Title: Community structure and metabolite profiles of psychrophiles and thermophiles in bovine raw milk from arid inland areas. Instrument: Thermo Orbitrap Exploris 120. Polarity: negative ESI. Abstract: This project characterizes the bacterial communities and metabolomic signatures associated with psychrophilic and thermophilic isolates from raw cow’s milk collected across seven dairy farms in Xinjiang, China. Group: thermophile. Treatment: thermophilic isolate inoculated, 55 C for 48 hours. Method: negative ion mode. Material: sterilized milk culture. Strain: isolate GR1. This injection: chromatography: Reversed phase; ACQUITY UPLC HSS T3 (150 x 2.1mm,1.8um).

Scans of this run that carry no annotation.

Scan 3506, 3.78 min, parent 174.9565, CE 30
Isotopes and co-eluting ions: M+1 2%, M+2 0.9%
m/z: 44.9984 118.9666 146.9616 174.9566
Intensity: 20 8 100 8

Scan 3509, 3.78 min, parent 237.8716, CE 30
m/z: 58.2997 62.3736 78.0450 119.6184 237.8726
Intensity: 27 25 35 28 100

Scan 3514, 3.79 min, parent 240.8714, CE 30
m/z: 59.5174 101.6535 132.1348 159.2812 240.8714
Intensity: 16 17 17 18 100

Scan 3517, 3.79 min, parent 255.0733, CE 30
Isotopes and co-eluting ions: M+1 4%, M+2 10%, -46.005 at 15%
m/z: 50.8078 64.5149 66.6077 79.0478
Intensity: 90 100 90 99

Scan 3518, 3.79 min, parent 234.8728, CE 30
m/z: 55.0160 58.7441 116.2435 165.3545 234.8732
Intensity: 31 34 39 37 100

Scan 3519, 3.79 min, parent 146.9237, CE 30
m/z: 40.9972 44.9985 53.9373 76.9734 102.9339 108.9159 118.9670
Intensity: 33 51 35 36 65 35 100

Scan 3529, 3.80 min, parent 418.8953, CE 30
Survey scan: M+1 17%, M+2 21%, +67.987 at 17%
m/z: 53.1630 60.6081 68.7113 71.5539 82.9982 133.1160 174.9572
Intensity: 42 47 46 51 48 50 100

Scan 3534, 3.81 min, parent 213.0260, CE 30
m/z: 53.2898 55.3309 77.3215 116.5145 148.9554
Intensity: 86 100 96 85 91

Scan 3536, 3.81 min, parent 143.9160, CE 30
m/z: 99.9261 143.9160
Intensity: 100 27

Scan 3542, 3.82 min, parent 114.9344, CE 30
m/z: 41.5597 43.4359 45.2910 50.0377 74.5566 100.2004 114.9346
Intensity: 8 8 7 8 9 8 100

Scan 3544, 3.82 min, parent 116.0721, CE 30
m/z: 99.9262 116.0720
Intensity: 38 100

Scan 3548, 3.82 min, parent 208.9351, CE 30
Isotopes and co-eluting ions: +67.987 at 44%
m/z: 60.0453 71.9893 80.0975 82.8832 82.8906 84.9372 94.0042 98.9828 101.1008 102.9761 122.1367 137.9927 156.8569 188.1004
Intensity: 76 72 71 69 70 73 81 91 100 72 85 86 71 83

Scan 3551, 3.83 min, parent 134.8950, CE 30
m/z: 45.9389 67.0558 134.8951
Intensity: 1 1 100

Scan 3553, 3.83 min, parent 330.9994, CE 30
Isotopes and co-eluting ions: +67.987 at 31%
m/z: 82.5368 83.3049 102.2134
Intensity: 100 81 85

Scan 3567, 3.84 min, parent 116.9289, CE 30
m/z: 73.0298 99.9259 116.9289
Intensity: 1 2 100

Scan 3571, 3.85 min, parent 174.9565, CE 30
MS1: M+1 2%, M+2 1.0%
m/z: 44.9984 112.0488 118.9666 130.0598 146.9616 174.9561
Intensity: 20 4 7 5 100 8

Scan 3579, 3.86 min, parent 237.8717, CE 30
m/z: 122.0352 137.8266 140.1733 237.8723
Intensity: 36 31 31 100

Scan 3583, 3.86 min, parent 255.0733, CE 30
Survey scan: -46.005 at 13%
m/z: 112.9432 174.8253
Intensity: 77 100

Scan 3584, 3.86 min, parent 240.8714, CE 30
m/z: 53.9977 66.0687 127.0452 240.8721
Intensity: 18 17 18 100

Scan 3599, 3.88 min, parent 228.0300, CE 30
m/z: 79.9195 163.8630 166.0183 202.1385
Intensity: 25 29 100 28

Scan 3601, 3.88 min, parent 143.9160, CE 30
m/z: 99.9261 143.9160
Intensity: 100 29

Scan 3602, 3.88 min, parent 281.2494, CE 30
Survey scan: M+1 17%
m/z: 54.1651 281.2489
Intensity: 14 100

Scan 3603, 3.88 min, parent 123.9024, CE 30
m/z: 94.0306 123.9025
Intensity: 22 100

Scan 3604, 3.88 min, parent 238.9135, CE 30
m/z: 57.8653 131.3575 154.4130 194.9062
Intensity: 53 63 64 100

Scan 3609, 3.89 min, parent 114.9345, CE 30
m/z: 42.3750 78.0657 114.9344
Intensity: 6 7 100

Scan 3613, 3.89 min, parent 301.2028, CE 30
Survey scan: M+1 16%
m/z: 148.8853 229.1452 301.2033
Intensity: 14 20 100

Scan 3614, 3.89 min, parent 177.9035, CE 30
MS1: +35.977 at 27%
m/z: 56.1690 57.2185 59.3766 69.2060 86.2403 97.2173 102.7670 125.9489 136.5381 162.8473 170.5347 177.9045
Intensity: 36 34 31 28 33 36 31 29 28 35 30 100

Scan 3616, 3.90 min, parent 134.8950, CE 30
m/z: 99.9267 107.0359 134.8951
Intensity: 1 1 100

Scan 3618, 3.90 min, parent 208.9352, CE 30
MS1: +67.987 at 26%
m/z: 48.7668 53.3565 72.4949 107.5056
Intensity: 79 100 86 89

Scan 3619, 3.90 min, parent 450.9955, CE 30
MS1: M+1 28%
m/z: 84.1140 188.0992 202.9619 266.2288
Intensity: 92 95 100 84

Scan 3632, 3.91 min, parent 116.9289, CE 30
m/z: 73.0297 99.9262 116.9289
Intensity: 2 2 100

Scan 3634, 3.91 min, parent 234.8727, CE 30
m/z: 88.9040 234.8734
Intensity: 44 100

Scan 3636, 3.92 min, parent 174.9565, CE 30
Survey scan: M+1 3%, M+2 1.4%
m/z: 44.9984 112.0487 118.9666 146.9617 174.9564
Intensity: 20 4 8 100 9

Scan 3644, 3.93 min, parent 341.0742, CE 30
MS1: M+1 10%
m/z: 90.9864 235.1622 237.2067 296.1598
Intensity: 100 45 43 48

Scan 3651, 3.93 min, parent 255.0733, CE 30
m/z: 50.0746 51.9127 106.8525 117.0487 231.2695 237.8701
Intensity: 28 35 34 33 36 100

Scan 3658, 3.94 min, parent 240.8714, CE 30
m/z: 90.1184 145.5243 176.7039 183.5197 209.0493 240.8724
Intensity: 24 27 28 30 22 100

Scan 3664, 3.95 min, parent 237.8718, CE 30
m/z: 50.9035 88.9018 114.0760 145.0300 181.9450 237.8721
Intensity: 30 32 31 37 32 100

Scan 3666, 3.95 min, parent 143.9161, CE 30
m/z: 99.9262 143.9162
Intensity: 100 26

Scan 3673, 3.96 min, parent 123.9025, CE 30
m/z: 49.4842 64.5290 66.1998 69.7156 94.0304 123.9024
Intensity: 10 9 10 9 15 100

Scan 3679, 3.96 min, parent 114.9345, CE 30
m/z: 52.3476 64.6554 65.5833 78.1277 103.6946 114.9346
Intensity: 7 6 7 6 6 100

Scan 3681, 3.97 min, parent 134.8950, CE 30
m/z: 134.0477 134.8674 134.8951 134.9384 135.0316 135.0460
Intensity: 7 6 100 1 3 1

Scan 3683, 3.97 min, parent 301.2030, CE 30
m/z: 53.4147 67.5833 76.1930 206.2979 301.2031
Intensity: 69 71 78 84 100

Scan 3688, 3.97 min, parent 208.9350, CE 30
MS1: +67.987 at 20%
m/z: 49.9260 103.5428
Intensity: 81 100

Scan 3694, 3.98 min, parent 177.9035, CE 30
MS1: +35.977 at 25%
m/z: 50.0229 50.9901 55.9152 72.9800 81.9417 124.9625 131.1519 133.0768 142.9457 156.8566 167.2128 169.2143 175.2001 177.9039
Intensity: 21 23 20 21 22 25 19 20 20 20 22 24 21 100

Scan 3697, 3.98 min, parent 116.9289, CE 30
m/z: 73.0297 99.9258 116.9290
Intensity: 2 2 100

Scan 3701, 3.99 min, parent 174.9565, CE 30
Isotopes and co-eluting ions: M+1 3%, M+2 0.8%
m/z: 44.9984 112.0487 118.9667 130.0596 146.9617 174.9565
Intensity: 21 4 8 5 100 8

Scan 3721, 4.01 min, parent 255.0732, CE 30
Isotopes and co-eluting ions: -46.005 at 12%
m/z: 65.0624 83.0102 216.2159 237.8701
Intensity: 37 36 45 100

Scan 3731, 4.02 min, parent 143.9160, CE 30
m/z: 99.9261 143.9161
Intensity: 100 31

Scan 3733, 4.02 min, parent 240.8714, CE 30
m/z: 76.6174 85.1033 151.7820 240.8721
Intensity: 21 21 24 100

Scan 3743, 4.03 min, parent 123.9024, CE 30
m/z: 94.0302 123.9023
Intensity: 13 100

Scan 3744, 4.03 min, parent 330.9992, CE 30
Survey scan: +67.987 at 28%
m/z: 89.8853 163.8384 298.6919
Intensity: 100 93 89

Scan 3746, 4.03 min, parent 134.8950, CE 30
m/z: 134.0476 134.8674 134.8951 135.0315 135.0457
Intensity: 6 6 100 3 2

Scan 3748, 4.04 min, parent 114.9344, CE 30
m/z: 49.8319 90.3555 114.9345
Intensity: 6 6 100

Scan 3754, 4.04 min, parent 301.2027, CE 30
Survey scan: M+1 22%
m/z: 143.0710 238.9224 301.2044
Intensity: 60 51 100

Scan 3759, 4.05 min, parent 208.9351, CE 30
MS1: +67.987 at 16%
m/z: 57.7193 62.3617
Intensity: 93 100

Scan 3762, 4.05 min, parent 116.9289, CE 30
m/z: 73.0298 99.9259 116.9290
Intensity: 1 2 100

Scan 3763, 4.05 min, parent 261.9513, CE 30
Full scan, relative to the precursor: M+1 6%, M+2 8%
m/z: 63.9449 65.9406 79.9579 88.9602 143.9023 145.8975 179.9997 181.0016 181.9940 226.0024
Intensity: 11 14 19 8 36 61 44 29 100 9

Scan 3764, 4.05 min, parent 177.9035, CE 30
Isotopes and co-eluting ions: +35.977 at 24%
m/z: 50.2166 50.7122 103.2721 177.9037
Intensity: 23 24 25 100

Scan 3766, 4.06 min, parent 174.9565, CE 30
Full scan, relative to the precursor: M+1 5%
m/z: 44.9983 112.0489 118.9666 130.0596 146.9616 174.9563
Intensity: 20 4 8 5 100 8

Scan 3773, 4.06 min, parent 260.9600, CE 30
m/z: 63.9449 79.9576 111.9301 143.9019 148.0269 179.9986 181.0009 181.9936
Intensity: 12 24 6 66 5 100 21 12

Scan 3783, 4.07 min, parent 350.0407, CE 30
m/z: 51.5918 56.4031 57.7824 61.9887 131.8835 270.7339
Intensity: 78 74 79 100 85 71

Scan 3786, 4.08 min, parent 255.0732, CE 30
m/z: 54.9818 211.1711 236.0914 237.8703
Intensity: 53 62 59 100

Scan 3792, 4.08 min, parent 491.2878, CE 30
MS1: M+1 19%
m/z: 75.5724 84.6960 141.4063 155.2625 182.8523 491.2898
Intensity: 24 22 22 25 23 100

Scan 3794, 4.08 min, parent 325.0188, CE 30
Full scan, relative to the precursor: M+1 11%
m/z: 68.2370 75.6139
Intensity: 89 100

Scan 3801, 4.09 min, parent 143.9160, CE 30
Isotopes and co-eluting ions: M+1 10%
m/z: 99.9261 143.9160
Intensity: 100 31

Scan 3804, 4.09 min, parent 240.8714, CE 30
m/z: 56.6004 57.4498 59.1097 60.9227 67.8423 75.7244 77.8229 115.2064 121.4567 131.6079 164.2522 240.8721
Intensity: 22 21 22 21 24 22 21 24 27 21 21 100

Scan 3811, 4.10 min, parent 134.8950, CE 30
m/z: 93.0350 134.8951
Intensity: 1 100

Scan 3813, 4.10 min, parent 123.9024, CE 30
m/z: 42.7974 51.1406 73.5894 90.0651 93.1785 123.9026
Intensity: 6 5 5 6 6 100

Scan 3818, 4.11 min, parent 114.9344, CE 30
m/z: 50.9498 103.9049 114.9345
Intensity: 7 6 100

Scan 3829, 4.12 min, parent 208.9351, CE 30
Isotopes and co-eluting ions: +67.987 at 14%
m/z: 63.8998 68.6702
Intensity: 100 92

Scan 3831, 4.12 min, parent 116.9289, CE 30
m/z: 73.0298 99.9261 116.9289
Intensity: 1 2 100

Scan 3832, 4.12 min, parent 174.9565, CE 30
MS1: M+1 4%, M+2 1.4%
m/z: 44.9984 118.9669 130.0594 146.9617 174.9580
Intensity: 28 10 7 100 10

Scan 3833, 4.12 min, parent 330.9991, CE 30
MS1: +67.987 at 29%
m/z: 87.9832 99.7086 123.7413 150.6080 207.0791
Intensity: 83 72 100 78 87

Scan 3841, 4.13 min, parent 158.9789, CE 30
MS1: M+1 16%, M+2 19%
m/z: 44.9983 102.9890 114.9894 130.9841 158.9796
Intensity: 12 26 5 100 6

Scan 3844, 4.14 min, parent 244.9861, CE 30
m/z: 80.4886 104.1866 148.5605 180.9896 185.3207 209.6972
Intensity: 72 94 71 100 75 66

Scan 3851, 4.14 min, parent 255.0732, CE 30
m/z: 237.8717 255.0704
Intensity: 100 79

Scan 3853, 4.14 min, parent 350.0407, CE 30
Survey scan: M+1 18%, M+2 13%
m/z: 60.1330 61.9762 61.9889 77.5654 107.4958 125.5235 157.1497 180.4267
Intensity: 53 55 100 58 57 53 58 63

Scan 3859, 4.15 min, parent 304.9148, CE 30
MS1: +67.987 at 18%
m/z: 59.2330 121.1843 146.9616 174.9563 297.7201
Intensity: 15 15 21 100 15

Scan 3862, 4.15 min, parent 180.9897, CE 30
m/z: 55.1889 71.7158 84.7069 85.5330 91.6578 145.3097 147.6305 180.9912
Intensity: 79 94 100 92 90 95 80 90

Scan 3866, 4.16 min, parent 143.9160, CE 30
m/z: 99.9261 143.9162
Intensity: 100 29

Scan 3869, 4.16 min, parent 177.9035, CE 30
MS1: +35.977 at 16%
m/z: 160.8560 177.9032
Intensity: 28 100

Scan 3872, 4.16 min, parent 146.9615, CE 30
m/z: 44.9985 63.5696 102.9340 105.6158 118.9666 144.5899
Intensity: 51 48 49 42 100 46

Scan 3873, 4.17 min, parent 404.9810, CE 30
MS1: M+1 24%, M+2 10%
m/z: 57.9924 69.9366 138.1519 180.0078
Intensity: 89 100 100 96

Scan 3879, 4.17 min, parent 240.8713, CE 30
m/z: 50.8399 151.9230 240.8721
Intensity: 33 30 100

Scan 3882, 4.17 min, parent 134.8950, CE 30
m/z: 106.9245 134.8951
Intensity: 2 100

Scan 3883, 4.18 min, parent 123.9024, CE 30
m/z: 94.0303 123.9025
Intensity: 7 100

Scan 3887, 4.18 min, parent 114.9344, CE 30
m/z: 55.0745 59.0142 114.9346
Intensity: 6 6 100

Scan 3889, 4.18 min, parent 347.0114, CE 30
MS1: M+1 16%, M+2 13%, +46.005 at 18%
m/z: 68.0500 88.7518 237.7822
Intensity: 98 98 100

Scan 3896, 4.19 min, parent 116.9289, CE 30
m/z: 73.0298 99.9261 116.9289
Intensity: 1 2 100

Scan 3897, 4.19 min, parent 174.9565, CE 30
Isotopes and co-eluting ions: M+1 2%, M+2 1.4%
m/z: 44.9984 112.0494 118.9669 129.0549 130.0596 146.9616 174.9572
Intensity: 28 5 8 4 6 100 8

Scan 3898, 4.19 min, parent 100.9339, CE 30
m/z: 57.0348 59.0141 73.0299 100.9339
Intensity: 12 14 40 100
